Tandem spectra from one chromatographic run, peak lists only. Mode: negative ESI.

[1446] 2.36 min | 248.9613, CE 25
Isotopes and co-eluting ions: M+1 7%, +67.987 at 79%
112.9849:100 180.9123:17 180.9239:6

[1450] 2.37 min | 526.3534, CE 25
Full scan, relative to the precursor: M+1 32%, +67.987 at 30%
174.9562:28 466.3318:100 480.2513:35

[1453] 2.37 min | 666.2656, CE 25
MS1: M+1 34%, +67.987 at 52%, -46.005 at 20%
112.9848:17 174.9540:9 184.9292:8 217.9662:11 335.1688:9 377.9995:10 462.3004:100 496.8340:8 530.2830:20 596.9416:9 663.9235:9

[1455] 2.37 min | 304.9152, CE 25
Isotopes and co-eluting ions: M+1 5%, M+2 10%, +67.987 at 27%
146.9608:17 174.9559:100 304.9149:4

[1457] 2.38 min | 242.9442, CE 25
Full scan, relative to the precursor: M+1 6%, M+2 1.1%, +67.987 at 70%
146.9608:27 174.9559:100

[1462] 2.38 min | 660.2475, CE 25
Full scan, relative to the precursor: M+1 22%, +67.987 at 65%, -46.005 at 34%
112.9848:11 171.1026:25 174.9552:23 190.0034:10 223.9630:19 242.9423:11 280.8134:9 281.2496:58 295.6781:9 546.2547:100 583.4471:9 614.2411:15 642.6174:9

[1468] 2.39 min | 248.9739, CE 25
112.9849:77 180.9121:13 180.9237:6 180.9732:2 248.9740:100

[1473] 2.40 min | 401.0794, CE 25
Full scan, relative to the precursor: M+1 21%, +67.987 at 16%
112.9847:96 146.9612:22 213.0318:17 248.9082:24 301.9438:22 313.0992:35 331.1103:100 357.0907:75

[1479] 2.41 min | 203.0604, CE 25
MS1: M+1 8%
114.9380:10 118.9658:9 156.9993:4 161.0129:100 201.0452:4 203.0605:24

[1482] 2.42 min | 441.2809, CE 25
103.9934:5 146.9603:7 158.9784:8 174.9559:100 215.8862:6 254.0290:5 301.9462:7 304.9148:81 363.3037:20 407.2927:9

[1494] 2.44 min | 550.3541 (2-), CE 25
112.2933:16 191.1636:14 213.9310:46 278.9147:100 282.2472:16 295.6517:16 346.9035:49 414.8875:22 490.3328:89 835.9631:16 939.9538:19 944.0123:17 1086.2206:17

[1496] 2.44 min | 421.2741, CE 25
79.9622:7 110.9851:11 116.1585:7 148.9566:34 158.9035:8 167.0118:26 174.9566:13 216.9442:54 284.9332:20 421.2744:100

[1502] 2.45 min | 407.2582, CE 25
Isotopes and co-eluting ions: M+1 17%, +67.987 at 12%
78.9583:8 110.9847:15 167.0114:40 239.2387:13 248.0947:5 270.8864:4 288.1062:5 327.3724:4 407.2576:100

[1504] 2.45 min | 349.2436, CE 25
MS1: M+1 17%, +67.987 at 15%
96.9594:3 112.9844:2 205.9222:2 212.9338:6 290.9382:2 301.9471:5 302.9371:5 349.2432:100

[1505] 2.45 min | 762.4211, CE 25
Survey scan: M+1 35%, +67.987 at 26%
112.9848:100 215.9704:41 315.0711:20 365.6931:24 738.9511:25

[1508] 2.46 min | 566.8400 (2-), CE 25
82.5649:25 176.3459:22 192.3205:24 217.9643:32 260.5722:24 270.5089:23 281.2506:48 294.8858:100 304.9153:85 362.8802:27 468.1765:27 532.6000:30

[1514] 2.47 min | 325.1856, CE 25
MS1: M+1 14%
126.9048:10 133.9653:5 144.9428:8 144.9592:5 145.9410:7 174.9559:17 178.9490:7 188.9318:9 188.9496:7 189.0080:21 210.9487:6 256.8627:7 322.6505:6 325.1842:100

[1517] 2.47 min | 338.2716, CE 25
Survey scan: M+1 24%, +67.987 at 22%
167.5935:7 213.9759:25 229.9555:7 298.6702:7 338.2715:100

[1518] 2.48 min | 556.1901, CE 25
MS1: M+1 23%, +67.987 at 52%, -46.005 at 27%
83.1189:14 174.9552:18 191.0563:13 216.9434:16 284.9331:25 442.1931:100 488.0930:15 510.1784:21

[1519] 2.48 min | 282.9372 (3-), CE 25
79.6323:13 105.8613:13 142.8708:12 146.9610:100 152.9782:25 156.2663:15 214.9503:29

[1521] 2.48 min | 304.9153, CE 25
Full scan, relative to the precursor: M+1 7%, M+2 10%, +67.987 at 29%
146.9608:16 174.9559:100 304.9148:4

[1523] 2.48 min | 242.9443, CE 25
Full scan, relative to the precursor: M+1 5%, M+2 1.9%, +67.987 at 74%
146.9608:26 174.9559:100

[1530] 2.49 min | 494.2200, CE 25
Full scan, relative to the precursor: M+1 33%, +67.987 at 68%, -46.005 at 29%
112.9854:24 221.2578:28 280.2662:29 289.9408:25 358.2453:100 380.2270:69 426.2263:59 448.2074:44

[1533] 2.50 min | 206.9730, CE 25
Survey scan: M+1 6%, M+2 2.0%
118.9924:13 162.9826:100 206.9730:49

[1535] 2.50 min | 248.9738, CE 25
112.9849:72 180.9120:12 180.9234:6 213.8960:2 248.9739:100

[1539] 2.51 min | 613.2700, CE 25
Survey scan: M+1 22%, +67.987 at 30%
99.9184:14 124.0305:15 174.9557:34 216.0466:21 252.2098:16 278.9163:23 408.8749:45 476.8638:15 502.0523:16 545.2824:100

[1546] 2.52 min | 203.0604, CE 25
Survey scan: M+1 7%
114.9381:11 118.9657:10 156.9991:4 158.9975:4 161.0130:100 184.9498:3 203.0604:24

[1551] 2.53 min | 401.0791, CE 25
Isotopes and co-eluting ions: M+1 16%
87.8770:11 112.9850:49 180.9725:17 248.9078:15 264.8740:26 313.0992:32 331.1098:100 357.0892:46

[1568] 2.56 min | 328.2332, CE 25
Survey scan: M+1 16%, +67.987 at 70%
90.9331:14 147.9422:13 174.9563:46 191.9466:100 241.0522:18 328.2328:19

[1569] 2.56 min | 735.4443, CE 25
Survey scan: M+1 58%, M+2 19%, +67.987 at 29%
114.0377:27 158.0268:13 215.0837:16 255.1149:46 519.3821:9 539.4234:54 549.7139:9 657.4652:100

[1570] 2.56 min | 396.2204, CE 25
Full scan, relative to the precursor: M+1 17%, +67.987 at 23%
100.9672:66 126.9040:21 174.9568:32 191.9469:100 301.9471:31 328.2352:44 396.2229:49

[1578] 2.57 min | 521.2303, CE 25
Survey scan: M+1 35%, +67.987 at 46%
84.0467:10 112.9850:65 119.9640:10 149.0407:12 180.9007:13 180.9731:24 215.2072:22 248.9025:14 248.9623:18 296.3391:11 316.8874:26 351.2668:100 380.4475:11 385.2548:86 406.8723:11 407.2361:52 453.2415:61 465.4601:12

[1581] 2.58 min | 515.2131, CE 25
174.9559:74 177.1465:5 242.9435:40 310.8712:9 310.9329:6 423.2190:100 435.2183:6 469.2070:79 515.2148:15

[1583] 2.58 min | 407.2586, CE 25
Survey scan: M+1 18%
78.9579:8 110.9853:12 119.8994:7 137.9258:7 167.0115:40 182.9134:7 216.1999:15 239.2377:16 407.2579:100

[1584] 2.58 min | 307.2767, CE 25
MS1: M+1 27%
102.9560:28 111.0556:6 112.9847:5 174.9556:9 176.9592:7 214.8530:5 214.9270:8 238.2556:4 238.8764:5 242.9203:2 250.2538:4 260.9324:7 278.9439:5 301.9434:4 305.0070:2 307.2768:100

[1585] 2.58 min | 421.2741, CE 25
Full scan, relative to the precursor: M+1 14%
110.9846:9 148.9567:25 156.8507:9 167.0112:35 174.9560:9 216.9451:60 216.9657:13 284.9325:25 421.2736:100

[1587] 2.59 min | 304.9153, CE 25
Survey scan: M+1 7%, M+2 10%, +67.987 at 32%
146.9608:17 174.9560:100 304.9141:3

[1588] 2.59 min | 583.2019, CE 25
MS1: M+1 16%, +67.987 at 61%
137.8612:8 146.9618:10 174.9561:85 242.9441:70 260.2008:10 273.2279:9 296.8604:9 310.9324:11 423.2208:65 469.2063:100 491.1939:14 515.2126:67 537.1949:12

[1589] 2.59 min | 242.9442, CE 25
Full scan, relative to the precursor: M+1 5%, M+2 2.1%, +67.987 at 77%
146.9608:27 174.9560:100

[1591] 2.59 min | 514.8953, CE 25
174.9558:96 215.7487:10 242.9436:54 310.8712:9 310.9319:8 355.6727:5 378.8580:8 423.2195:100 469.2079:80

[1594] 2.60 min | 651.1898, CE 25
125.0969:36 128.9750:21 129.0294:19 173.0373:21 174.9556:82 201.1132:69 242.9433:59 310.9310:25 322.8556:20 330.3241:21 418.0190:27 469.2089:80 515.2142:100 537.1989:33 587.2468:23

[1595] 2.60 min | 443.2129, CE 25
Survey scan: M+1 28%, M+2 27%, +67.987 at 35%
82.0683:17 102.9559:29 307.2774:27 351.2675:100 385.2522:20 407.2336:22 443.2176:96

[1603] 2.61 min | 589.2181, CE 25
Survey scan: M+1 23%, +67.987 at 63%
112.9851:88 121.0251:21 174.9571:36 180.9735:29 199.9777:22 248.9604:31 304.9183:27 351.2667:100 385.2555:60 407.2386:43 453.2420:86 475.2191:29 523.7474:24

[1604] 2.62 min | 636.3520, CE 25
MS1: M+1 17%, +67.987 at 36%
87.8797:10 106.9407:10 112.9849:100 113.0242:15 178.1742:9 187.0271:11 216.1676:11 289.8599:11 337.0039:10 608.9387:12

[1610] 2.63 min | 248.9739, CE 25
112.9850:79 180.9122:14 180.9233:7 180.9728:4 248.9740:100

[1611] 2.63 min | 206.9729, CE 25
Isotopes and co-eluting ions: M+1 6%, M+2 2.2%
118.9924:14 162.9826:100 206.9731:48

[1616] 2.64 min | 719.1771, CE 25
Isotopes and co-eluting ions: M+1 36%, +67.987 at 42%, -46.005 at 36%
93.0666:25 112.9854:40 174.9559:79 242.9429:64 281.2492:100 282.2538:91 469.2085:46 469.7780:24 505.9035:25 515.2136:78 537.1981:37

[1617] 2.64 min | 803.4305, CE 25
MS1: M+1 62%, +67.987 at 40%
137.0882:34 215.1618:70 215.1817:50 657.4673:100

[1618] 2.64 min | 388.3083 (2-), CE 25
92.9353:16 97.2409:14 102.0556:17 130.3056:14 174.9562:100 215.7263:13 222.5939:13 276.8971:23 285.9584:14 300.2147:14 313.5826:13 352.2703:24

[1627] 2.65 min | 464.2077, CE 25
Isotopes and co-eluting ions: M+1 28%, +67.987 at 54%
84.8736:26 191.9467:77 215.0397:67 328.2325:39 396.2222:100

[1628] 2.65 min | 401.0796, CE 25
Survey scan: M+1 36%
112.9850:60 174.9557:17 214.1455:35 264.9363:25 313.1018:55 331.1107:100 357.0884:67

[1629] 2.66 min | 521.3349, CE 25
112.9848:54 130.1589:10 248.9627:16 307.2795:13 351.2670:100 385.2542:88 407.2374:44 429.2281:14 453.2418:57

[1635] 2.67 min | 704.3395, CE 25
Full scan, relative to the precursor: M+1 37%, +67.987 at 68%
112.9850:100 161.8553:5 165.1281:9 180.9729:8 201.1137:6 255.2332:7 301.9426:7 418.8321:6 447.0585:6

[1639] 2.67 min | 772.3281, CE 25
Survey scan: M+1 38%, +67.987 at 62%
105.0292:13 112.9846:100 180.9726:17 216.1349:27 332.0313:15 389.6852:18 435.2999:15

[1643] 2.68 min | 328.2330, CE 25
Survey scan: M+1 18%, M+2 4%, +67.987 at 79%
90.9327:11 132.1135:11 144.8977:10 146.9227:33 146.9610:18 174.9557:43 191.9292:15 191.9464:100 192.9299:16 196.0733:13 197.0603:23 214.9497:29 241.0516:23 281.8543:17 285.0432:20 306.9598:11 328.2332:17

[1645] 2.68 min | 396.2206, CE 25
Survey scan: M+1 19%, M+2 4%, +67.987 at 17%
100.9670:100 119.0988:12 124.8946:12 126.9039:12 174.9561:21 191.9467:63 192.9291:15 301.9476:22 328.2328:69 396.2203:81

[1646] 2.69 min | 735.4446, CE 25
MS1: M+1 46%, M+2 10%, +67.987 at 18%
112.9851:20 114.0375:25 158.0281:20 174.0561:16 214.1433:15 214.1629:14 255.1144:46 539.4254:40 621.9151:12 638.0091:10 657.4655:100

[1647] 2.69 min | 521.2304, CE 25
112.9852:95 174.9558:25 180.9722:25 248.9006:19 248.9615:30 316.8903:41 338.8823:18 351.2671:100 385.2543:73 407.2378:32 453.2442:52

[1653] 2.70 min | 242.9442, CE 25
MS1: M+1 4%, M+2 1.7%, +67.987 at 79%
146.9608:26 174.9560:100

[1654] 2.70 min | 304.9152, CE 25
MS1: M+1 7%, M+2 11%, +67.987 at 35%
146.9608:16 174.9559:100 304.9146:3

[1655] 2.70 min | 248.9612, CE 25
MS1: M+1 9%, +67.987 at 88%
112.9849:100 180.9118:14 180.9229:10 180.9731:3

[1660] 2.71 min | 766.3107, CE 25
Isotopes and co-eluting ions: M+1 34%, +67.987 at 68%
123.9872:11 174.9553:100 214.2277:20 242.9429:21 421.7728:12

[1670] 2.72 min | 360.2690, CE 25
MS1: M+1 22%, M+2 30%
78.0415:33 157.0109:43 224.9393:100 247.7757:36 264.8544:37

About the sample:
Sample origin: Homo sapiens
MS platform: ABI Sciex 6600 TripleTOF
Study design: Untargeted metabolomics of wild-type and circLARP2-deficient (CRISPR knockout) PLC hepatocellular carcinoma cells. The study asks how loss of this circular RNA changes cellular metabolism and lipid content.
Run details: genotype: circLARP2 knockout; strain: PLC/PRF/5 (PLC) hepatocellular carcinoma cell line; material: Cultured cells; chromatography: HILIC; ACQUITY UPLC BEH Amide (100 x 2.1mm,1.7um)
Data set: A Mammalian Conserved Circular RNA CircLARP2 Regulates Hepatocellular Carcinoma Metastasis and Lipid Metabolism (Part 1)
